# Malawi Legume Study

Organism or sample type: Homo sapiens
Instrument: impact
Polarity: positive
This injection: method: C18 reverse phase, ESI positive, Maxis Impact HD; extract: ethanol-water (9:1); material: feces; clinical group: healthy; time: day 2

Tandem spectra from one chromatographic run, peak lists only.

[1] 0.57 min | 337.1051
m/e | RelativeIntensity
90.976 | 5
154.027 | 6
188.148 | 6
205.994 | 6
213.054 | 6
213.087 | 5
229.113 | 5
234.141 | 8
239.956 | 6
259.937 | 6
260.929 | 6
265.096 | 6
279.191 | 7
286.922 | 4
289.110 | 5
316.150 | 6
318.143 | 6
337.109 | 100

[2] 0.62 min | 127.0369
m/e | RelativeIntensity
80.048 | 5
82.063 | 4
84.959 | 34
85.958 | 3
102.969 | 7
104.964 | 5
108.049 | 4
109.988 | 3
114.839 | 4
120.983 | 10
127.039 | 100

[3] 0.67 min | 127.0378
m/e | RelativeIntensity
84.958 | 21
102.972 | 19
110.048 | 8
114.037 | 4
127.039 | 100

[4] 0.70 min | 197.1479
m/e | RelativeIntensity
83.049 | 8
95.059 | 100
96.063 | 8
110.071 | 10
112.086 | 60
113.090 | 10
115.958 | 5
116.999 | 6
121.018 | 5
136.931 | 5
143.085 | 5
149.960 | 6
150.099 | 6
178.133 | 32
181.082 | 6
186.034 | 7
192.043 | 8
197.145 | 45

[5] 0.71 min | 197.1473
m/e | RelativeIntensity
85.061 | 5
95.060 | 100
96.063 | 5
97.006 | 3
97.029 | 4
100.075 | 3
112.087 | 89
113.092 | 7
128.971 | 3
128.989 | 4
135.112 | 5
150.132 | 5
150.934 | 3
154.972 | 3
174.966 | 3
178.136 | 11
190.963 | 5
197.147 | 35

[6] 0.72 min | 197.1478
m/e | RelativeIntensity
83.059 | 4
95.060 | 100
96.064 | 7
112.087 | 78
128.079 | 3
133.037 | 6
136.013 | 3
137.037 | 4
137.061 | 3
138.058 | 3
150.070 | 3
154.964 | 3
158.990 | 3
176.011 | 9
178.108 | 8
178.133 | 20
179.138 | 3
197.147 | 46

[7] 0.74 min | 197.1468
m/e | RelativeIntensity
83.058 | 3
95.060 | 100
96.059 | 9
100.071 | 3
101.926 | 3
112.055 | 4
112.087 | 88
113.088 | 7
135.042 | 3
150.993 | 3
155.031 | 3
174.972 | 7
178.133 | 30
179.139 | 5
197.147 | 71

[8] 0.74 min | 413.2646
m/e | RelativeIntensity
109.069 | 7
138.027 | 5
197.001 | 11
215.135 | 8
218.088 | 12
218.128 | 100
219.141 | 6
223.144 | 5
232.909 | 7
235.049 | 5
252.021 | 6
254.145 | 7
332.017 | 8
334.874 | 6
335.087 | 6
373.877 | 7
398.123 | 7
411.328 | 7

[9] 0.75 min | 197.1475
m/e | RelativeIntensity
85.066 | 9
95.059 | 100
96.056 | 7
112.087 | 90
113.085 | 5
114.089 | 2
166.045 | 2
172.975 | 3
174.978 | 2
178.134 | 29
179.138 | 5
183.109 | 2
197.148 | 60

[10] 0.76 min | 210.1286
m/e | RelativeIntensity
105.031 | 71
107.084 | 40
110.009 | 40
143.994 | 57
147.119 | 57
149.058 | 50
149.968 | 48
150.093 | 50
151.012 | 48
164.015 | 79
168.073 | 69
174.986 | 43
175.100 | 50
186.961 | 62
193.019 | 45
194.988 | 100
204.999 | 74

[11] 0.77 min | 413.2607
m/e | RelativeIntensity
113.036 | 10
187.118 | 9
208.136 | 10
218.124 | 100
219.128 | 8
226.926 | 8
255.929 | 8
259.982 | 7
281.052 | 7
281.317 | 8
284.993 | 8
299.903 | 10
316.121 | 8
321.054 | 7
331.209 | 7
355.938 | 7
373.232 | 7
379.033 | 9

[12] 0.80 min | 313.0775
m/e | RelativeIntensity
85.083 | 10
118.087 | 15
123.085 | 8
149.059 | 100
153.948 | 8
170.981 | 9
173.015 | 7
173.990 | 5
174.988 | 5
175.028 | 10
177.015 | 7
226.996 | 7
238.814 | 7
284.056 | 7
305.013 | 6
311.045 | 13
311.106 | 6
311.152 | 13

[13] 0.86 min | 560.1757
m/e | RelativeIntensity
122.093 | 28
123.099 | 9
202.050 | 100
220.032 | 10
220.060 | 16
221.071 | 7
224.045 | 7
232.954 | 7
243.083 | 7
341.214 | 8
356.073 | 7
379.235 | 7
381.108 | 38
382.119 | 15
383.109 | 14
386.099 | 11
398.106 | 13
409.180 | 7

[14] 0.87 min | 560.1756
m/e | RelativeIntensity
122.095 | 41
197.091 | 8
202.051 | 100
203.057 | 13
220.063 | 25
232.927 | 11
244.070 | 7
272.009 | 7
314.067 | 14
316.044 | 8
355.079 | 11
355.990 | 10
381.118 | 40
390.089 | 8
398.123 | 13
402.116 | 8
416.005 | 8
465.210 | 10

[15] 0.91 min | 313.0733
m/e | RelativeIntensity
83.085 | 7
84.088 | 8
92.059 | 9
105.033 | 10
147.042 | 8
149.059 | 100
172.035 | 11
197.987 | 9
231.924 | 10
235.920 | 9
238.088 | 9
254.033 | 8
262.982 | 8
270.946 | 10
283.052 | 9
284.065 | 8
303.189 | 8
313.071 | 8

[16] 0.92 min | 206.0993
m/e | RelativeIntensity
115.053 | 3
117.057 | 2
118.065 | 14
130.064 | 2
132.079 | 5
143.073 | 6
144.081 | 9
146.034 | 2
146.060 | 46
147.067 | 2
159.092 | 9
160.094 | 2
170.059 | 9
188.012 | 2
188.032 | 3
188.070 | 100
189.073 | 13
206.098 | 2

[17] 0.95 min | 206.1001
m/e | RelativeIntensity
115.052 | 2
117.056 | 2
118.065 | 14
119.066 | 1
130.062 | 3
132.079 | 6
142.063 | 3
143.072 | 4
144.080 | 12
145.080 | 1
146.060 | 36
147.064 | 4
159.091 | 8
160.080 | 1
170.060 | 6
188.070 | 100
189.074 | 14
206.098 | 1

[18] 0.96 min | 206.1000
m/e | RelativeIntensity
117.055 | 2
118.065 | 11
132.080 | 6
142.065 | 2
143.073 | 3
144.080 | 10
146.059 | 32
147.064 | 4
159.091 | 6
170.060 | 4
188.070 | 100
189.074 | 14
206.101 | 2

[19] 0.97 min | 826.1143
m/e | RelativeIntensity
146.056 | 10
188.071 | 23
190.980 | 6
203.055 | 8
205.096 | 17
243.927 | 5
249.946 | 5
257.050 | 7
348.912 | 6
477.978 | 6
532.502 | 6
540.018 | 6
622.025 | 100
623.018 | 10
637.851 | 6
651.608 | 6
653.016 | 6
664.961 | 6

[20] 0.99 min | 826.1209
m/e | RelativeIntensity
146.059 | 20
188.069 | 24
205.097 | 21
239.093 | 10
277.984 | 8
286.881 | 8
378.446 | 7
432.001 | 10
539.997 | 8
555.387 | 7
581.011 | 7
615.485 | 8
622.032 | 100
622.977 | 8
623.036 | 10
624.438 | 9
709.927 | 10
720.718 | 9

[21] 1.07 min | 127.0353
m/e | RelativeIntensity
83.086 | 5
84.903 | 3
84.961 | 29
103.963 | 7
108.037 | 4
116.970 | 6
127.039 | 100

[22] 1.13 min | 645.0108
m/e | RelativeIntensity
250.094 | 36
323.883 | 92
339.215 | 42
350.861 | 48
353.969 | 36
365.820 | 64
387.778 | 56
395.252 | 56
414.509 | 68
473.910 | 52
490.558 | 54
520.720 | 56
540.518 | 44
551.518 | 52
552.054 | 38
564.872 | 40
569.619 | 38
645.007 | 100

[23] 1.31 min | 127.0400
m/e | RelativeIntensity
84.958 | 8
102.971 | 19
109.031 | 22
127.038 | 100

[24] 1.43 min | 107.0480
m/e | RelativeIntensity
79.055 | 6
85.053 | 4
95.049 | 8
105.043 | 15
107.048 | 100

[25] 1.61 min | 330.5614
m/e | RelativeIntensity
149.059 | 28
155.080 | 10
162.054 | 100
165.018 | 10
190.047 | 10
194.945 | 10
202.017 | 16
208.060 | 35
211.026 | 13
220.032 | 25
238.043 | 23
246.024 | 9
254.035 | 19
256.049 | 25
264.013 | 16
282.028 | 53
283.030 | 12
300.037 | 28

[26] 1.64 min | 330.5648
m/e | RelativeIntensity
134.058 | 8
149.062 | 20
162.056 | 100
190.049 | 20
208.032 | 10
208.066 | 17
210.045 | 12
229.153 | 8
238.036 | 14
246.016 | 6
253.983 | 6
256.055 | 11
264.020 | 11
266.023 | 7
282.028 | 24
286.017 | 7
300.044 | 15
319.046 | 7

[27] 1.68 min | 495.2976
m/e | RelativeIntensity
130.142 | 9
155.120 | 10
169.134 | 10
172.145 | 9
182.112 | 12
228.018 | 11
282.034 | 26
293.078 | 10
303.186 | 9
393.657 | 10
406.972 | 9
434.359 | 10
451.498 | 10
451.985 | 9
453.058 | 16
473.265 | 10
493.277 | 20
495.294 | 100

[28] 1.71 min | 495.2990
m/e | RelativeIntensity
84.083 | 12
90.054 | 8
100.077 | 7
112.116 | 8
172.148 | 8
314.953 | 7
330.887 | 10
340.990 | 16
346.923 | 9
367.384 | 9
381.240 | 8
412.122 | 10
437.660 | 9
466.273 | 10
471.896 | 10
474.191 | 8
493.295 | 19
495.296 | 100

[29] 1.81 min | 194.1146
m/e | RelativeIntensity
86.094 | 6
87.043 | 8
131.078 | 10
135.024 | 6
135.045 | 15
144.972 | 8
165.148 | 7
167.955 | 7
170.967 | 7
172.002 | 8
194.118 | 100

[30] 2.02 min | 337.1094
m/e | RelativeIntensity
99.026 | 3
107.047 | 3
127.085 | 3
143.929 | 3
166.091 | 3
178.082 | 2
197.132 | 2
206.123 | 4
208.086 | 3
228.036 | 2
232.046 | 3
233.119 | 2
234.122 | 3
244.230 | 3
249.894 | 2
313.203 | 4
316.010 | 3
337.105 | 100

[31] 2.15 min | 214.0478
m/e | RelativeIntensity
84.960 | 18
123.079 | 9
125.988 | 11
135.947 | 11
143.994 | 7
149.938 | 6
150.962 | 8
160.120 | 6
168.070 | 7
193.113 | 11
203.997 | 13
214.045 | 100

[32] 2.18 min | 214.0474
m/e | RelativeIntensity
84.961 | 11
97.030 | 6
115.046 | 4
143.982 | 7
143.994 | 7
172.075 | 5
177.088 | 4
184.041 | 6
191.152 | 5
199.031 | 3
203.048 | 5
214.048 | 100

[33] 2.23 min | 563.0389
m/e | RelativeIntensity
293.015 | 100
294.016 | 17
295.015 | 22
296.177 | 4
299.871 | 4
308.988 | 4
311.024 | 7
312.020 | 6
362.021 | 4
373.053 | 4
378.030 | 5
428.986 | 4
435.125 | 7
443.048 | 4
443.467 | 6
453.012 | 7
489.143 | 4
495.029 | 4

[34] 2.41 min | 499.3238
m/e | RelativeIntensity
129.140 | 7
206.118 | 12
211.033 | 5
225.086 | 6
226.093 | 7
338.813 | 5
440.245 | 6
448.349 | 5
453.257 | 8
467.259 | 9
467.288 | 8
468.275 | 9
471.970 | 5
479.272 | 8
496.302 | 100
497.251 | 8
497.303 | 54
499.328 | 41

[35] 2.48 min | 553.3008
m/e | RelativeIntensity
99.095 | 6
100.074 | 10
121.081 | 6
157.052 | 7
171.148 | 16
221.003 | 6
261.089 | 7
265.154 | 7
267.271 | 7
310.061 | 6
337.106 | 8
373.001 | 8
377.973 | 7
403.041 | 8
410.938 | 7
417.088 | 6
512.522 | 7
553.306 | 100

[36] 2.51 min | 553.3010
m/e | RelativeIntensity
157.057 | 8
186.090 | 8
197.020 | 7
229.161 | 9
239.786 | 8
267.071 | 13
296.127 | 7
334.920 | 10
355.878 | 7
374.436 | 7
409.147 | 10
428.125 | 8
433.064 | 8
433.499 | 8
458.212 | 9
507.194 | 8
540.019 | 8
553.302 | 100

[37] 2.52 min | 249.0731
m/e | RelativeIntensity
98.986 | 6
115.104 | 9
124.110 | 6
130.999 | 8
138.065 | 6
152.039 | 8
174.127 | 7
185.935 | 9
187.002 | 8
188.976 | 10
190.989 | 7
195.008 | 10
199.048 | 6
225.039 | 9
225.094 | 7
234.065 | 6
243.003 | 6
249.073 | 100

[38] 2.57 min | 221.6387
m/e | RelativeIntensity
84.959 | 5
91.053 | 3
93.068 | 3
100.073 | 6
100.988 | 2
107.003 | 3
107.048 | 100
108.049 | 9
121.064 | 20
122.054 | 2
146.168 | 8
149.058 | 8
186.164 | 2
191.091 | 3
206.118 | 43
207.035 | 3
207.123 | 8
217.937 | 3

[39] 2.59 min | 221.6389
m/e | RelativeIntensity
76.982 | 1
99.092 | 2
100.075 | 2
107.049 | 100
108.051 | 3
121.064 | 6
131.014 | 2
146.163 | 3
149.067 | 3
170.965 | 2
180.947 | 1
198.142 | 1
206.117 | 29
207.086 | 2
207.125 | 5
209.961 | 2
217.089 | 1
220.123 | 2

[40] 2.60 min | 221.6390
m/e | RelativeIntensity
90.979 | 3
106.848 | 4
107.049 | 100
108.051 | 5
121.064 | 4
124.075 | 2
148.113 | 4
149.059 | 5
152.067 | 3
174.091 | 2
176.986 | 3
179.120 | 2
188.179 | 2
199.069 | 2
205.137 | 3
206.063 | 2
206.119 | 39
207.123 | 7

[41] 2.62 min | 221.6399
m/e | RelativeIntensity
89.104 | 10
106.034 | 9
107.049 | 100
124.076 | 22
131.034 | 7
149.060 | 10
165.033 | 7
170.960 | 14
176.056 | 7
179.028 | 8
204.081 | 8
206.093 | 8
206.117 | 49
207.121 | 13
208.074 | 7
213.131 | 10
216.963 | 19
220.096 | 7

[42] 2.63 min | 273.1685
m/e | RelativeIntensity
83.022 | 7
122.068 | 8
151.988 | 11
156.982 | 5
158.061 | 6
179.036 | 10
190.088 | 10
212.061 | 5
218.085 | 5
225.053 | 6
228.134 | 9
228.968 | 12
234.969 | 8
247.969 | 6
254.921 | 9
273.166 | 100

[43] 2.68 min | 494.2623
m/e | RelativeIntensity
120.076 | 9
189.109 | 8
193.011 | 8
240.932 | 8
271.950 | 10
273.268 | 8
281.152 | 8
288.227 | 9
288.985 | 8
395.011 | 11
401.727 | 11
405.170 | 9
424.160 | 11
457.306 | 8
481.116 | 8
492.287 | 8
492.761 | 8
494.266 | 100

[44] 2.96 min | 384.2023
m/e | RelativeIntensity
155.122 | 9
168.079 | 8
195.083 | 9
196.089 | 11
201.109 | 11
210.041 | 9
212.049 | 10
233.078 | 8
243.114 | 8
260.124 | 62
261.127 | 20
278.962 | 9
291.046 | 9
300.137 | 12
336.097 | 9
362.198 | 9
382.190 | 18
384.204 | 100

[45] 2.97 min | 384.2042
m/e | RelativeIntensity
136.060 | 6
143.072 | 7
152.119 | 8
160.138 | 7
173.126 | 7
201.114 | 9
208.146 | 7
216.092 | 9
259.111 | 10
260.087 | 10
260.123 | 100
260.181 | 9
261.131 | 34
270.026 | 7
304.190 | 7
368.166 | 7
382.197 | 26
384.206 | 65

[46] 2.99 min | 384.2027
m/e | RelativeIntensity
156.069 | 9
188.118 | 7
199.096 | 8
203.002 | 7
215.127 | 8
236.206 | 9
254.056 | 8
259.126 | 9
260.127 | 100
261.133 | 47
295.118 | 8
320.994 | 13
354.989 | 7
359.215 | 8
365.072 | 9
376.669 | 7
382.182 | 14
384.202 | 84

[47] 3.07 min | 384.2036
m/e | RelativeIntensity
103.047 | 7
129.051 | 7
167.806 | 9
171.092 | 11
185.145 | 8
208.100 | 8
242.084 | 7
258.116 | 8
259.125 | 41
260.097 | 10
260.126 | 100
261.141 | 7
291.998 | 10
349.221 | 8
351.024 | 8
358.149 | 12
370.230 | 7
384.204 | 56

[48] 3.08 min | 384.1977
m/e | RelativeIntensity
116.068 | 7
171.035 | 6
172.090 | 8
186.099 | 8
187.097 | 10
215.137 | 7
219.098 | 7
228.916 | 6
229.125 | 6
255.026 | 7
259.129 | 39
260.128 | 100
261.132 | 32
279.094 | 6
302.067 | 7
305.017 | 6
366.226 | 8
375.680 | 9

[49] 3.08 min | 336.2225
m/e | RelativeIntensity
83.049 | 69
107.084 | 50
124.075 | 62
136.072 | 62
151.096 | 79
182.078 | 100
217.074 | 63
223.796 | 71
233.008 | 54
239.023 | 67
241.101 | 54
243.131 | 50
279.957 | 60
285.088 | 50
310.900 | 50
314.160 | 54
318.207 | 81
328.669 | 58

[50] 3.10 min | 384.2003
m/e | RelativeIntensity
146.124 | 9
155.103 | 7
170.052 | 8
171.090 | 11
176.026 | 7
182.071 | 7
221.087 | 9
232.951 | 7
259.133 | 28
260.127 | 100
261.130 | 15
289.002 | 9
318.064 | 13
321.192 | 8
337.140 | 7
371.171 | 8
382.017 | 8
384.203 | 77

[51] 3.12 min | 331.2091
m/e | RelativeIntensity
89.060 | 8
105.030 | 5
115.078 | 7
149.061 | 8
157.132 | 12
160.131 | 6
165.047 | 6
175.116 | 5
205.110 | 7
209.085 | 6
233.053 | 5
251.044 | 5
271.038 | 6
297.063 | 6
308.034 | 9
329.164 | 15
329.201 | 12
331.212 | 100

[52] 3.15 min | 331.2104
m/e | RelativeIntensity
97.013 | 2
105.024 | 2
149.058 | 10
150.065 | 2
164.083 | 2
187.078 | 2
198.020 | 2
202.035 | 2
217.043 | 2
259.067 | 2
274.055 | 2
285.958 | 2
296.112 | 2
300.928 | 2
315.065 | 2
324.180 | 2
329.198 | 7
331.209 | 100

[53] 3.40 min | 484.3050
m/e | RelativeIntensity
149.061 | 10
156.078 | 29
168.144 | 9
182.087 | 12
189.049 | 12
283.141 | 10
288.949 | 10
292.096 | 12
344.216 | 12
345.157 | 10
361.147 | 19
382.128 | 10
426.003 | 10
466.202 | 13
466.278 | 14
467.283 | 10
474.265 | 10
484.304 | 100

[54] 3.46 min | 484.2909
m/e | RelativeIntensity
84.070 | 62
86.095 | 70
112.087 | 57
131.047 | 52
156.073 | 80
159.053 | 100
159.080 | 54
160.134 | 59
168.085 | 77
200.991 | 59
223.939 | 50
258.032 | 55
298.958 | 62
362.073 | 62
388.696 | 50
391.701 | 52
405.688 | 59
420.289 | 68

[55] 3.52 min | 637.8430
m/e | RelativeIntensity
180.103 | 12
188.146 | 21
229.156 | 100
230.158 | 12
324.060 | 12
345.150 | 16
349.884 | 11
398.252 | 12
411.145 | 10
419.421 | 16
422.424 | 10
431.127 | 14
460.895 | 10
470.226 | 10
512.998 | 11
583.318 | 12
584.320 | 16
635.264 | 10

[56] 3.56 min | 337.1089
m/e | RelativeIntensity
120.079 | 2
184.227 | 3
210.961 | 4
219.957 | 3
242.861 | 3
264.192 | 3
271.113 | 3
277.076 | 2
283.056 | 4
283.093 | 3
288.989 | 3
302.167 | 4
303.128 | 3
305.120 | 3
313.089 | 3
316.154 | 2
325.011 | 2
337.105 | 100

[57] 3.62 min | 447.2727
m/e | RelativeIntensity
95.085 | 8
96.079 | 9
105.043 | 8
116.058 | 8
159.023 | 10
189.037 | 11
199.057 | 9
203.109 | 10
204.095 | 8
227.143 | 8
255.131 | 8
286.066 | 9
349.866 | 9
357.240 | 9
358.166 | 9
377.683 | 9
390.072 | 11
447.276 | 100

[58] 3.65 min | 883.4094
m/e | RelativeIntensity
191.111 | 10
298.107 | 16
323.092 | 100
324.091 | 24
394.154 | 10
439.132 | 11
439.187 | 31
440.187 | 12
524.011 | 11
617.244 | 43
618.258 | 18
642.030 | 11
653.109 | 10
735.104 | 11
736.114 | 10
744.020 | 10
860.711 | 11
883.416 | 46

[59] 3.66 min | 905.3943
m/e | RelativeIntensity
204.086 | 7
253.904 | 6
484.819 | 6
491.293 | 6
597.213 | 8
598.227 | 7
640.095 | 7
673.365 | 6
686.663 | 6
713.327 | 9
720.223 | 6
736.015 | 6
741.836 | 6
766.495 | 6
793.076 | 7
902.073 | 6
903.380 | 7
905.392 | 100

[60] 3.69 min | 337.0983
m/e | RelativeIntensity
83.087 | 12
93.030 | 9
96.061 | 11
123.072 | 12
124.076 | 11
125.083 | 13
126.089 | 16
161.012 | 9
162.099 | 11
192.994 | 12
247.965 | 11
256.028 | 10
315.137 | 26
318.060 | 9
320.012 | 12
320.185 | 9
324.141 | 100
328.158 | 10

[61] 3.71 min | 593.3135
m/e | RelativeIntensity
164.069 | 4
211.123 | 3
225.137 | 2
269.128 | 2
283.145 | 2
284.148 | 1
343.166 | 100
344.168 | 27
345.172 | 3
466.234 | 5
467.240 | 5
468.242 | 1
591.318 | 61

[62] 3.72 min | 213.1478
m/e | RelativeIntensity
84.960 | 6
85.101 | 6
95.087 | 5
98.986 | 6
124.986 | 7
125.986 | 13
143.008 | 6
143.984 | 8
151.072 | 6
153.124 | 6
162.008 | 9
166.907 | 6
172.035 | 6
172.960 | 6
173.947 | 6
178.156 | 7
196.210 | 7
213.146 | 100

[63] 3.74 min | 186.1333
m/e | RelativeIntensity
84.960 | 7
89.045 | 7
93.037 | 6
95.050 | 7
113.065 | 14
115.980 | 7
123.112 | 7
127.093 | 12
144.904 | 6
145.191 | 8
162.005 | 15
163.002 | 6
163.116 | 100
176.973 | 7
181.127 | 42
182.125 | 8
183.020 | 7
186.130 | 13

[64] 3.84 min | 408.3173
m/e | RelativeIntensity
112.089 | 15
124.073 | 12
136.075 | 8
162.037 | 10
171.120 | 10
217.156 | 11
302.888 | 8
343.168 | 16
344.970 | 10
353.250 | 20
371.259 | 24
372.272 | 9
376.072 | 9
386.934 | 9
391.292 | 16
392.329 | 11
406.271 | 12
408.322 | 100

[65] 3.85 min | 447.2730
m/e | RelativeIntensity
95.085 | 7
124.079 | 7
166.091 | 8
208.030 | 8
220.015 | 8
256.900 | 8
272.124 | 9
280.152 | 7
305.059 | 7
380.675 | 10
384.942 | 11
396.325 | 7
399.082 | 7
419.180 | 12
430.246 | 11
444.222 | 9
445.345 | 9
447.275 | 100

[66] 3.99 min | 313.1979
m/e | RelativeIntensity
105.019 | 6
149.035 | 13
149.063 | 54
167.071 | 6
178.064 | 8
229.133 | 10
240.011 | 9
240.948 | 7
246.904 | 8
260.944 | 10
266.149 | 9
266.910 | 7
273.099 | 6
275.061 | 10
276.066 | 8
302.153 | 8
311.121 | 8
313.201 | 100

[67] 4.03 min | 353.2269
m/e | RelativeIntensity
119.091 | 57
130.079 | 52
133.098 | 76
135.113 | 67
147.116 | 85
159.113 | 100
169.106 | 59
173.130 | 57
180.038 | 59
226.161 | 76
242.943 | 57
245.157 | 74
256.059 | 89
281.051 | 59
286.153 | 67
333.677 | 54
337.223 | 54
351.281 | 56

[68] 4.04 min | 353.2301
m/e | RelativeIntensity
99.038 | 6
105.069 | 6
135.084 | 7
159.119 | 8
161.135 | 7
213.162 | 7
227.114 | 6
253.978 | 8
259.121 | 5
261.152 | 6
285.121 | 8
295.121 | 5
302.141 | 6
313.217 | 7
338.707 | 6
340.008 | 6
351.127 | 6
353.229 | 100

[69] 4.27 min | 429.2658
m/e | RelativeIntensity
114.092 | 13
123.065 | 7
133.028 | 7
143.086 | 8
155.090 | 7
174.959 | 8
180.110 | 7
243.091 | 7
245.107 | 8
279.118 | 7
292.885 | 7
343.079 | 7
347.309 | 8
353.895 | 7
368.923 | 10
369.093 | 7
419.105 | 12
429.264 | 100

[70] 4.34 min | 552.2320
m/e | RelativeIntensity
149.132 | 7
251.097 | 4
395.224 | 25
396.233 | 5
413.241 | 55
414.245 | 10
431.251 | 20
432.252 | 11
493.147 | 4
493.196 | 19
494.196 | 7
511.207 | 36
512.214 | 14
513.202 | 4
529.215 | 100
530.217 | 22
531.210 | 13
552.238 | 5

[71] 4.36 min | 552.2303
m/e | RelativeIntensity
135.114 | 6
251.091 | 6
395.225 | 38
396.228 | 7
409.190 | 4
413.236 | 47
414.239 | 11
431.248 | 21
449.267 | 5
493.199 | 24
494.203 | 5
511.203 | 34
512.205 | 25
529.149 | 6
529.214 | 100
530.218 | 32
531.219 | 6
531.243 | 7

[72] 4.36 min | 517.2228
m/e | RelativeIntensity
142.939 | 100
144.933 | 13
162.141 | 10
205.076 | 9
207.126 | 8
220.136 | 10
257.223 | 12
267.086 | 12
283.244 | 8
350.011 | 11
361.097 | 9
401.038 | 9
461.497 | 10
462.089 | 9
470.133 | 8
471.040 | 8
504.128 | 8
517.220 | 79

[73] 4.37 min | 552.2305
m/e | RelativeIntensity
149.135 | 8
335.041 | 6
349.065 | 7
395.222 | 23
396.226 | 5
413.235 | 48
414.241 | 16
431.246 | 21
449.255 | 11
493.194 | 35
494.197 | 7
511.204 | 25
512.212 | 11
529.127 | 6
529.214 | 100
530.219 | 19
531.215 | 12
552.234 | 8

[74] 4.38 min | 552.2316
m/e | RelativeIntensity
395.228 | 12
396.226 | 4
413.202 | 5
413.238 | 25
414.241 | 9
415.245 | 3
431.247 | 17
432.251 | 4
449.257 | 4
493.192 | 15
494.200 | 5
511.204 | 27
512.205 | 6
529.217 | 100
530.216 | 19
531.215 | 7
548.240 | 3
552.227 | 6
